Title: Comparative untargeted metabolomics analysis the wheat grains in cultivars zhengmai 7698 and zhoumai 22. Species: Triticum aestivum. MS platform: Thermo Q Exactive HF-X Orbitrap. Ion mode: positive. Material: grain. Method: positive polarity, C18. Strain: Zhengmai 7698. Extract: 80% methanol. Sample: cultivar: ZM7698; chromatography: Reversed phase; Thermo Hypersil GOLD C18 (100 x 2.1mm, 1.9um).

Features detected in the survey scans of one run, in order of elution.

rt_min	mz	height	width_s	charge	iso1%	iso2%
11.73	272.9595	3.5e6	16	-	-	-
11.73	855.2056	3.4e6	7	1	78	70
11.74	344.8756	1.8e7	16	-	-	-
11.74	148.9976	9.3e6	6	-	-	-
11.74	116.9758	6.9e6	6	-	-	-
11.74	350.9025	6.7e6	19	-	-	-
11.74	665.4753	5.7e6	8	1	33	-
11.74	327.2265	5.4e6	11	-	-	-
11.74	265.9578	5.0e6	16	-	-	-
11.74	425.7853	4.6e6	15	-	-	-
11.74	154.0149	3.7e6	23	-	-	-
11.74	477.1878	3.5e6	11	2	60	-
11.74	563.6742	3.4e6	14	-	-	-
11.74	603.6486	3.3e6	15	-	-	-
11.75	873.4801	2.3e7	22	-	-	-
11.75	521.1962	1.8e7	14	-	-	-
11.75	333.2369	1.1e7	8	2	32	-
11.75	148.9803	7.1e6	4	-	-	-
11.75	353.2364	6.8e6	14	-	-	-
11.75	218.9491	6.5e6	19	-	-	-
11.75	435.2118	6.4e6	10	-	-	-
11.75	529.7265	5.6e6	13	2	53	-
11.75	411.7696	5.3e6	13	-	-	-
11.75	117.0104	4.7e6	4	-	-	-
11.75	139.0255	4.6e6	20	-	-	-
11.75	246.9289	4.5e6	13	-	-	-
11.75	538.6696	4.5e6	15	-	-	-
11.75	139.9971	3.5e6	16	-	-	-
11.76	149.0049	2.6e7	10	-	-	-
11.76	116.9810	1.6e7	10	-	-	-
11.76	464.7479	1.3e7	13	1	14	-
11.76	131.0017	8.8e6	19	-	-	-
11.76	408.7461	6.9e6	12	2	52	-
11.76	149.0327	6.5e6	8	-	-	-
11.76	369.2677	5.8e6	6	-	-	-
11.76	190.9542	5.4e6	19	-	-	-
11.76	117.0009	4.7e6	8	-	-	-
11.76	498.2843	3.8e6	6	2	68	-
11.77	400.2715	2.3e7	13	-	-	-
11.77	116.9627	5.8e6	6	-	-	-
11.77	148.9922	5.3e6	11	-	-	-
11.77	219.0541	4.1e6	19	-	-	-
11.77	382.9286	3.8e6	18	-	-	-
11.77	150.0182	3.7e6	5	-	-	-
11.77	586.1749	3.5e6	16	2	49	-
11.78	521.6980	8.6e6	13	-	-	-
11.78	148.9781	6.8e6	16	-	-	-
11.78	563.1724	5.8e6	14	-	-	-
11.78	378.8950	4.6e6	16	-	-	-
11.79	434.3475	1.3e7	9	1	17	-
11.79	491.2198	6.1e6	8	2	51	-
11.79	465.2504	6.1e6	13	-	-	-
11.79	544.1990	4.4e6	13	-	-	-
11.79	522.8321	3.6e6	9	-	-	-
11.80	456.2171	4.7e6	13	-	-	-
11.80	406.7480	3.4e6	8	-	-	-
11.81	449.3181	1.3e7	6	1	37	-
11.81	246.9374	8.5e6	17	-	-	-
11.81	490.8058	6.8e6	13	-	-	-
11.81	164.9811	6.6e6	5	-	-	-
11.81	181.0346	5.0e6	17	-	-	-
11.81	559.3669	4.0e6	9	-	-	-
11.82	411.3621	1.7e7	9	1	36	-
11.82	527.3410	6.0e6	7	1	39	-
11.82	148.9876	5.1e6	4	-	-	-
11.82	439.7006	3.6e6	6	-	-	-
11.83	464.2034	5.1e6	10	2	58	-
11.83	529.1827	4.1e6	8	-	-	-
11.85	312.9220	4.7e6	5	-	-	-
11.86	295.9600	4.8e6	5	-	-	-
11.86	366.8737	3.6e6	10	-	-	-
11.87	214.9898	1.6e7	5	-	-	-
11.87	268.9410	1.4e7	6	-	-	-
11.87	284.9136	1.4e7	5	-	-	-
11.87	247.0164	1.1e7	4	-	-	-
11.87	138.9833	9.7e6	5	-	-	-
11.87	344.9476	7.9e6	5	-	-	-
11.87	236.9151	7.5e6	6	-	-	-
11.87	166.0025	6.4e6	6	-	-	-
11.87	149.0449	5.6e6	3	-	-	-
11.87	171.0097	5.6e6	5	-	-	-
11.87	270.9384	4.9e6	7	-	-	-
11.87	233.0005	4.3e6	4	-	-	-
11.88	154.9556	9.7e6	6	-	-	-
11.88	286.9105	5.1e6	5	-	-	-
11.88	140.9802	3.7e6	6	-	-	-
11.88	252.8875	3.5e6	8	-	-	-
11.92	188.1760	3.3e6	8	-	-	-
